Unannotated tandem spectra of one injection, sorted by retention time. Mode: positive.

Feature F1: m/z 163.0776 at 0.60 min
Ion m/z = 94.0280,105.0329,123.0831,139.9864,148.0345,150.0096,151.0683,163.0758
norm. int. = 78,508,81,55,97,68,74,1000

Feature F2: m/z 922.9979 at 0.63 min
Ion m/z = 247.9328,319.9295,321.9287,341.9339,431.9453,565.9646,677.9766,678.9748,789.9929,790.9987
norm. int. = 282,110,244,120,134,239,448,174,1000,239

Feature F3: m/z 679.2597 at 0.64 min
Ion m/z = 259.8486,272.9399,298.1084,337.1031,338.1078,365.1347,366.0851,366.1375,367.1372,383.0265
norm. int. = 41,44,55,560,122,1000,44,285,57,55

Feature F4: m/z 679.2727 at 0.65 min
Ion m/z = 160.9874,337.1028,338.1114,365.1351,366.1383,367.1374,367.3942,426.9780,531.5214,660.4947
norm. int. = 42,339,104,1000,178,42,33,31,33,40

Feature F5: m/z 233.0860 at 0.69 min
Ion m/z = 105.0347,170.9082,173.0930,181.0222,192.0194,197.0112,209.0609,213.9236,215.0268,218.0632
norm. int. = 546,279,407,279,407,442,1000,349,291,302

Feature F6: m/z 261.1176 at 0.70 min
Ion m/z = 172.9518,189.0424,193.9404,205.1522,224.9628,236.9095,251.1284
norm. int. = 373,451,431,1000,627,529,568

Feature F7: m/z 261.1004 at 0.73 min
Ion m/z = 105.0346,111.0405,150.9527,161.1367,171.9248,208.9364,211.9410,215.0212,224.9363,234.9618
norm. int. = 490,627,333,490,627,490,490,745,510,1000

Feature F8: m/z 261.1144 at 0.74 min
Ion m/z = 85.0989,166.9690,204.8804,214.9158,217.0627,219.0151,220.9906,249.0394
norm. int. = 743,1000,800,629,772,772,543,686

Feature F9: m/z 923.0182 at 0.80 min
Ion m/z = 247.9386,250.9102,299.9290,319.9297,543.9628,565.9631,677.9724,789.9873,790.9935,923.0104
norm. int. = 121,90,97,114,136,175,322,696,107,1000

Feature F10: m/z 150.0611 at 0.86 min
Ion m/z = 89.0575,95.0578,99.0255,105.0340,106.0356,108.0823,122.0182,131.9993,150.0642
norm. int. = 90,153,153,1000,342,104,108,194,906

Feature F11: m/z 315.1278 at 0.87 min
Ion m/z = 105.0333,149.0598,150.0644
norm. int. = 120,1000,130

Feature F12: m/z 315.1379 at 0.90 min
Ion m/z = 105.0323,149.0598,150.0630
norm. int. = 100,1000,138

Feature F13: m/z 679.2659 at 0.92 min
Ion m/z = 243.1164,337.1049,338.1066,365.1348,366.0904,366.1401,367.1358,387.8280,464.8480,566.0989
norm. int. = 63,935,61,1000,65,215,76,67,61,59

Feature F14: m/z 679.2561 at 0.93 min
Ion m/z = 105.0386,171.0624,304.8075,337.1049,338.1021,365.1371,366.1448,566.5200,628.9271,654.8357
norm. int. = 38,33,39,433,50,1000,175,38,37,39

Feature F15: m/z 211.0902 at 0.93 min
Ion m/z = 84.9588,105.0336,148.9539,149.0593,150.0610,160.9918,165.0543,165.1655,186.9624,194.0806
norm. int. = 36,401,40,1000,206,47,45,48,66,43

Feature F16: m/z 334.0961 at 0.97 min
Ion m/z = 105.0349,149.0591,150.0635,151.0970,216.0277,225.1238,230.9358,258.9199,280.2175,313.0571
norm. int. = 127,1000,91,65,35,39,62,43,35,40

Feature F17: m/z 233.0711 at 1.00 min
Ion m/z = 105.0338,133.0526,179.0070,188.9263,204.8868,209.0634,215.0229
norm. int. = 1000,307,491,158,167,868,465

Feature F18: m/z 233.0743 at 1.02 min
Ion m/z = 95.0451,105.0330,153.9782,179.0114,184.9289,192.0544,209.0514,209.0647,214.9850,215.0220
norm. int. = 298,613,306,331,202,218,250,395,379,1000

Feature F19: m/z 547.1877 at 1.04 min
Ion m/z = 233.0822,234.0804,267.0534,306.0396,319.8792,337.0554,337.1017,338.1143,400.0965,454.0729
norm. int. = 123,51,39,47,41,58,1000,204,42,39

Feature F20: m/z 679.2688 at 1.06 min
Ion m/z = 105.0350,223.0505,264.8167,337.1036,338.1043,365.1349,366.1422,426.9322,457.8619,490.0110
norm. int. = 105,64,66,874,295,1000,544,74,62,66

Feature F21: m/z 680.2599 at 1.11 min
Ion m/z = 105.0345,337.1006,338.1040,365.1358,366.1373,368.1491,448.8810,567.6776,604.8467,621.2134
norm. int. = 54,610,86,1000,344,57,57,48,54,55

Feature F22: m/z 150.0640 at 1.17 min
Ion m/z = 77.0397,105.0332,106.0360,117.0415,122.0194,126.9902,128.0176,131.9978,144.9774,150.0612
norm. int. = 112,784,91,95,116,87,95,183,104,1000

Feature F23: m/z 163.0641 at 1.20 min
Ion m/z = 105.0325
norm. int. = 1000

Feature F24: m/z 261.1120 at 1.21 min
Ion m/z = 99.9704,125.9861,183.1255,205.0432,219.9378,226.0034,238.9248,254.9975
norm. int. = 514,571,543,457,514,1000,457,686

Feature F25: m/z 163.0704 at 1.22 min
Ion m/z = 77.0379,84.9568,105.0315,106.0329,117.0518,125.0001,139.0092,147.0139,163.0735
norm. int. = 52,63,583,148,134,77,66,74,1000

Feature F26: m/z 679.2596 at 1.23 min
Ion m/z = 277.0640,337.1033,338.1001,365.0978,365.1369,366.1391,367.1495,433.8564,475.1247,547.6111
norm. int. = 50,575,70,66,1000,177,41,39,39,39

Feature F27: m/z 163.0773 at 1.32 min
Ion m/z = 105.0080,105.0354,115.0234,116.0715,122.9567,146.9889,163.0744
norm. int. = 56,210,66,51,58,39,1000

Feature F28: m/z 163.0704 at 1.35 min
Ion m/z = 95.0470,105.0335,106.0345,136.9440,139.9767
norm. int. = 90,1000,119,115,74

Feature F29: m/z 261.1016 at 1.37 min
Ion m/z = 145.0865,165.0481,177.9305,215.0595,236.9669,238.9264,239.0490,255.8808
norm. int. = 459,568,837,594,730,1000,1000,540

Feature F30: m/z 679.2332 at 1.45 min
Ion m/z = 125.9262,259.7452,337.1047,338.1019,339.1136,365.0829,365.1365,366.0639,366.1391,467.0241
norm. int. = 41,36,653,132,31,33,1000,40,314,31

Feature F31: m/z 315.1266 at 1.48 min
Ion m/z = 105.0335,149.0592,150.0625
norm. int. = 114,1000,134

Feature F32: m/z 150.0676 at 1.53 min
Ion m/z = 77.0406,105.0123,105.0336,106.0342,122.0212,126.0453,126.9768,131.9285,141.0897,150.0658
norm. int. = 187,134,1000,124,92,67,102,57,67,668

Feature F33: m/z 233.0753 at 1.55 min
Ion m/z = 105.0340,155.0423,161.9747,162.0033,205.0430,209.0684,215.0208,218.0655,228.9068,233.0783
norm. int. = 162,20,23,31,24,34,31,32,21,1000

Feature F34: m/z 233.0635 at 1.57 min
Ion m/z = 98.9733,105.0348,163.0731,179.0018,196.9603,200.1930,200.9992,209.0573,212.0002,229.9864
norm. int. = 410,1000,459,295,443,377,508,672,328,311

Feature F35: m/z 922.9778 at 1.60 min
Ion m/z = 247.9277,299.9248,361.9451,451.9520,453.9528,543.9586,545.9570,565.9608,677.9761,789.9910
norm. int. = 122,110,128,113,108,108,176,283,523,1000

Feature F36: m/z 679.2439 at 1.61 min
Ion m/z = 149.0575,337.1003,338.1120,365.1350,366.1375,367.1429,426.8196,467.0082,487.9669,491.9931
norm. int. = 49,580,47,1000,164,52,41,31,33,32

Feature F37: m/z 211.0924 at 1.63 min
Ion m/z = 95.0460,105.0342,111.0722,149.0151,149.0584,150.0614,150.1313,173.1321,181.0341,193.1564
norm. int. = 43,257,73,45,1000,131,57,41,43,86

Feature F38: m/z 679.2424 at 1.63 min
Ion m/z = 179.0025,276.0159,337.0652,337.1025,338.1129,365.0905,365.1334,366.0957,366.1363,383.0275
norm. int. = 51,35,39,350,88,79,1000,40,336,38

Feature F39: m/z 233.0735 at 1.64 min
Ion m/z = 84.9565,105.0329,159.0187,160.9871,177.1254,178.9985,197.0117,209.0716,215.0246,218.0753
norm. int. = 177,1000,155,160,166,139,513,540,502,193

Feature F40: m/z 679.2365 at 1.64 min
Ion m/z = 209.9904,337.1024,338.1040,339.1082,365.0941,365.1354,366.1372,405.4423,518.7612,620.2877
norm. int. = 52,456,113,53,102,1000,411,50,48,50

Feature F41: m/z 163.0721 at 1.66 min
Ion m/z = 100.9892,105.0335,106.0317,133.9739,136.9330,139.9875,163.0747
norm. int. = 46,465,71,59,68,48,1000

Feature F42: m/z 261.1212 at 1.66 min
Ion m/z = 114.9759,131.9733,152.0385,209.1345,213.9722,226.0383,231.9590,238.0721,252.0643,254.9363
norm. int. = 365,481,461,442,346,308,1000,365,519,423

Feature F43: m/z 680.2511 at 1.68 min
Ion m/z = 282.0595,322.9288,337.0594,337.1019,338.1051,365.1354,366.1380,412.7305,461.2419,626.7415
norm. int. = 42,49,54,789,51,1000,176,58,49,75

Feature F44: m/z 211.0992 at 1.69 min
Ion m/z = 105.0338,149.0588,150.0588,163.0721,164.9789,185.0744,186.9564,188.0227,189.0212,193.9173
norm. int. = 799,1000,160,71,84,76,65,60,62,60

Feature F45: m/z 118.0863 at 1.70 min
Ion m/z = 115.9588,118.0868
norm. int. = 65,1000

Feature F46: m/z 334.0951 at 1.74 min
Ion m/z = 105.0317,149.0592,150.0612,215.0248,230.0481,269.8915,271.1273,294.8950,312.8863,332.1750
norm. int. = 83,1000,192,76,45,50,45,60,57,43

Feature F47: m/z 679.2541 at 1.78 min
Ion m/z = 149.0611,337.1046,338.0854,365.1355,366.1429,367.1414,368.8481,436.9547,479.4766
norm. int. = 35,615,32,1000,177,72,37,37,48

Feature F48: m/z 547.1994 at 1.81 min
Ion m/z = 233.0789,285.0647,286.0196,337.1039,338.1058,339.1019,399.2849,465.2038,516.0271,534.0249
norm. int. = 143,55,51,1000,203,47,71,35,42,42

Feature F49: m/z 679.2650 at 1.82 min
Ion m/z = 105.0339,320.9821,337.1029,338.1116,339.1246,365.1368,366.1362,367.1433,460.7928,593.7426
norm. int. = 36,44,352,60,52,1000,337,35,38,35

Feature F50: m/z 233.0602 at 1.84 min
Ion m/z = 105.0324,106.0392,163.0757,209.0669,209.9352,210.0690,211.9996,213.9311,215.0227,219.0134
norm. int. = 1000,308,175,433,217,308,150,225,217,142

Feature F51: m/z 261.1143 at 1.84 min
Ion m/z = 177.0297,187.1166,190.9657,209.0317,214.9218,225.0233,248.8473,261.1113
norm. int. = 110,97,87,104,64,87,57,1000

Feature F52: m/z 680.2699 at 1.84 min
Ion m/z = 287.3571,337.1063,338.0592,338.1101,365.0623,365.1373,366.1375,491.9482,496.7811,559.7752
norm. int. = 42,615,38,179,64,1000,243,35,41,38

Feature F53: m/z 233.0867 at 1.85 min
Ion m/z = 77.0385,85.0572,105.0333,158.9306,160.9882,191.0281,197.0064,209.9917,210.9359,219.0275
norm. int. = 418,405,1000,481,329,405,443,367,430,494

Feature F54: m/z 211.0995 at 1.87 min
Ion m/z = 81.0697,105.0330,149.0600,150.0637,153.0885,183.9300,195.1195
norm. int. = 40,305,1000,202,43,40,45

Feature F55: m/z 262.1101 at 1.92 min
Ion m/z = 105.0285,115.9300,136.9319,139.0721,152.9207,200.9499,231.0295,251.0835,258.9318,262.1102
norm. int. = 526,544,386,474,333,386,404,456,720,1000

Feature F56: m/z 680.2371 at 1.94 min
Ion m/z = 164.9284,337.1044,338.1112,365.1346,366.1406,627.7560
norm. int. = 32,540,43,1000,237,36

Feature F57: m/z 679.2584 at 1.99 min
Ion m/z = 238.9609,317.3491,337.1064,338.1076,339.1172,365.1354,366.1420,466.9650,477.5415,555.4905
norm. int. = 43,40,716,188,58,1000,140,49,40,46

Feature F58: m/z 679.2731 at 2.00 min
Ion m/z = 163.0811,243.1038,285.0681,337.0598,337.1016,338.1060,365.1372,366.1365,551.3560,622.0574
norm. int. = 36,42,32,47,452,210,1000,350,36,33

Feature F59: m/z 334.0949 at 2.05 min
Ion m/z = 105.0350,149.0593,150.0652,197.0129,258.1794,268.9628,287.8442,295.0551
norm. int. = 141,1000,141,33,33,33,41,32

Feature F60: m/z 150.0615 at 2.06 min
Ion m/z = 85.9745,89.0616,105.0324,106.0375,122.0201,131.9292,132.0027,142.9467,148.0913,150.0644
norm. int. = 54,103,1000,188,70,54,101,83,67,549

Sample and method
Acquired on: maXis
Run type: blank
Project: Danone fermentation study
Accession: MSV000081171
